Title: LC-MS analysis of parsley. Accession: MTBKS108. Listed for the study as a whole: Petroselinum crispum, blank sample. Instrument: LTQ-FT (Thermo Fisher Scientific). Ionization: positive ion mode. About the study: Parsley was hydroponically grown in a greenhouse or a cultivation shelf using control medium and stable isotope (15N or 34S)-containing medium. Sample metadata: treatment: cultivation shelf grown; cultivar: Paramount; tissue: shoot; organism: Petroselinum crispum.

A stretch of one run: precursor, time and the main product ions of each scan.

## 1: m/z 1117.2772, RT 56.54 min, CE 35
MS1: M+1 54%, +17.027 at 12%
| Mass | Rel. Int. |
| ----- | ----- |
| 574.2990 | 26.5 |
| 593.3897 | 32.3 |
| 617.3967 | 100.0 |
| 755.1510 | 28.7 |
| 814.7218 | 23.8 |
| 1002.3992 | 16.7 |
| 1045.5021 | 11.9 |
| 1099.9629 | 14.6 |

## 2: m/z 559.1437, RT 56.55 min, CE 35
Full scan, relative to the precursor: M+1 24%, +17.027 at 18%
| Mass | Rel. Int. |
| ----- | ----- |
| 278.0520 | 5.9 |
| 296.3633 | 9.0 |
| 321.2635 | 3.5 |
| 335.1954 | 3.0 |
| 376.9905 | 5.9 |
| 378.1372 | 4.3 |
| 380.4693 | 2.6 |
| 388.4648 | 3.4 |
| 396.1385 | 20.5 |
| 398.1786 | 9.4 |
| 418.8139 | 3.8 |
| 451.3143 | 2.6 |
| 456.1984 | 52.1 |
| 461.5299 | 3.1 |
| 474.2966 | 5.9 |
| 486.3914 | 5.7 |
| 514.3677 | 3.1 |
| 515.4406 | 13.6 |
| 518.3517 | 6.3 |
| 525.7303 | 4.7 |
| 532.5154 | 4.3 |
| 542.1826 | 100.0 |

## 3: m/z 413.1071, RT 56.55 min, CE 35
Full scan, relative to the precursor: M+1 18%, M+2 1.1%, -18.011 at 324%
| Mass | Rel. Int. |
| ----- | ----- |
| 146.9514 | 3.8 |
| 377.1279 | 2.1 |
| 395.0669 | 100.0 |

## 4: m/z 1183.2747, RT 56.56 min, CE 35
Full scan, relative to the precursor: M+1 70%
| Mass | Rel. Int. |
| ----- | ----- |
| 377.2204 | 9.1 |
| 391.1839 | 8.2 |
| 395.2469 | 89.6 |
| 424.9276 | 66.1 |
| 487.3203 | 9.1 |
| 541.2575 | 100.0 |
| 606.9584 | 74.8 |
| 683.0231 | 33.7 |
| 727.0552 | 22.6 |
| 770.7507 | 12.5 |
| 788.7302 | 13.4 |
| 789.3611 | 88.6 |
| 845.3767 | 14.1 |
| 911.4750 | 31.0 |
| 935.1315 | 52.5 |
| 1079.2018 | 26.7 |
| 1097.2043 | 36.6 |
| 1128.0580 | 10.9 |
| 1138.1643 | 54.5 |
| 1139.6953 | 50.2 |
| 1140.3640 | 25.9 |

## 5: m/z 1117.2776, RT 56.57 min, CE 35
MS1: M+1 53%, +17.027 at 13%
| Mass | Rel. Int. |
| ----- | ----- |
| 598.8309 | 53.2 |
| 617.3438 | 62.2 |
| 667.9849 | 65.7 |
| 764.7920 | 46.1 |
| 771.6408 | 82.2 |
| 953.4318 | 40.0 |
| 1018.6781 | 35.2 |
| 1070.6472 | 100.0 |
| 1074.6211 | 44.0 |
| 1082.3973 | 90.3 |

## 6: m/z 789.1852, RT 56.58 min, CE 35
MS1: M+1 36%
| Mass | Rel. Int. |
| ----- | ----- |
| 231.0317 | 8.4 |
| 255.0367 | 11.9 |
| 272.9942 | 5.9 |
| 291.0919 | 3.2 |
| 321.1819 | 6.9 |
| 338.8986 | 3.2 |
| 359.0018 | 5.4 |
| 377.1782 | 12.6 |
| 395.1091 | 100.0 |
| 425.1031 | 17.3 |
| 541.1255 | 18.4 |
| 563.1262 | 6.4 |
| 571.1822 | 2.4 |
| 589.0419 | 2.8 |
| 607.1424 | 21.7 |
| 625.2025 | 14.7 |
| 685.2974 | 21.2 |
| 703.2946 | 9.4 |
| 727.1979 | 34.0 |
| 745.2239 | 4.0 |
| 753.1453 | 63.7 |
| 771.2222 | 31.6 |

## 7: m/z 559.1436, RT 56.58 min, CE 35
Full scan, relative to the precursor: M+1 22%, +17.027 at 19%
| Mass | Rel. Int. |
| ----- | ----- |
| 166.0978 | 13.6 |
| 214.2568 | 9.1 |
| 227.1158 | 8.6 |
| 256.2659 | 12.1 |
| 341.1520 | 3.3 |
| 349.8943 | 9.8 |
| 367.9130 | 21.1 |
| 376.2872 | 12.4 |
| 378.0677 | 12.1 |
| 396.1964 | 13.1 |
| 398.4079 | 12.4 |
| 412.0412 | 35.2 |
| 476.3104 | 14.2 |
| 514.2031 | 3.7 |
| 524.3740 | 15.1 |
| 528.3747 | 23.4 |
| 541.0233 | 13.2 |
| 542.3115 | 100.0 |

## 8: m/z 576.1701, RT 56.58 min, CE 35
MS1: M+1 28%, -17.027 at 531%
| Mass | Rel. Int. |
| ----- | ----- |
| 255.1092 | 2.3 |
| 358.9872 | 3.1 |
| 395.0545 | 100.0 |
| 541.1620 | 2.1 |
| 558.3654 | 6.8 |
| 559.0566 | 3.1 |

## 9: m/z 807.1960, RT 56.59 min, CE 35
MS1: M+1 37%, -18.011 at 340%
| Mass | Rel. Int. |
| ----- | ----- |
| 272.1609 | 29.5 |
| 350.2911 | 43.2 |
| 471.3306 | 100.0 |
| 496.2291 | 33.6 |
| 560.5376 | 46.8 |
| 579.5043 | 59.7 |
| 628.4351 | 46.9 |
| 645.4791 | 40.2 |
| 660.2978 | 34.5 |
| 772.5491 | 95.8 |
| 789.4249 | 50.9 |
| 790.6911 | 55.7 |

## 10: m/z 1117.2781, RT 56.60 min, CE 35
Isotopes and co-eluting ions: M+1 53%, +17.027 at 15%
| Mass | Rel. Int. |
| ----- | ----- |
| 449.2642 | 9.0 |
| 617.3215 | 23.4 |
| 618.2424 | 100.0 |
| 779.1461 | 84.0 |
| 821.0718 | 18.1 |
| 835.6248 | 14.6 |
| 879.8579 | 15.9 |
| 955.4528 | 6.1 |
| 1069.7517 | 22.8 |
| 1074.4222 | 18.7 |
| 1090.7352 | 16.1 |

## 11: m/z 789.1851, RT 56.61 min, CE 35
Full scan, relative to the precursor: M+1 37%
| Mass | Rel. Int. |
| ----- | ----- |
| 231.1248 | 13.6 |
| 254.9531 | 14.6 |
| 273.2097 | 5.3 |
| 321.0881 | 5.9 |
| 339.1696 | 3.5 |
| 359.0696 | 6.3 |
| 377.1476 | 15.2 |
| 395.1031 | 100.0 |
| 424.9845 | 17.8 |
| 442.9710 | 3.4 |
| 541.2883 | 18.7 |
| 563.2335 | 6.9 |
| 571.2476 | 3.6 |
| 589.2518 | 6.2 |
| 607.1145 | 28.3 |
| 625.2645 | 20.6 |
| 685.2123 | 27.2 |
| 703.3502 | 6.9 |
| 727.2141 | 31.9 |
| 745.3161 | 3.3 |
| 753.0919 | 72.8 |
| 771.1501 | 37.7 |

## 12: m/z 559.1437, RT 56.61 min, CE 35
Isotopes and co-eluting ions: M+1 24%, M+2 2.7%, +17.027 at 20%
| Mass | Rel. Int. |
| ----- | ----- |
| 232.0870 | 30.3 |
| 243.2746 | 14.4 |
| 269.2651 | 22.7 |
| 282.2198 | 15.2 |
| 305.1937 | 24.4 |
| 306.3243 | 33.3 |
| 335.2493 | 7.1 |
| 392.3583 | 12.5 |
| 403.2897 | 23.5 |
| 413.3381 | 51.1 |
| 438.4513 | 36.3 |
| 445.3839 | 96.2 |
| 454.7793 | 28.1 |
| 514.4607 | 33.5 |
| 515.6142 | 41.4 |
| 528.5629 | 71.0 |
| 541.0601 | 10.0 |
| 542.4518 | 100.0 |
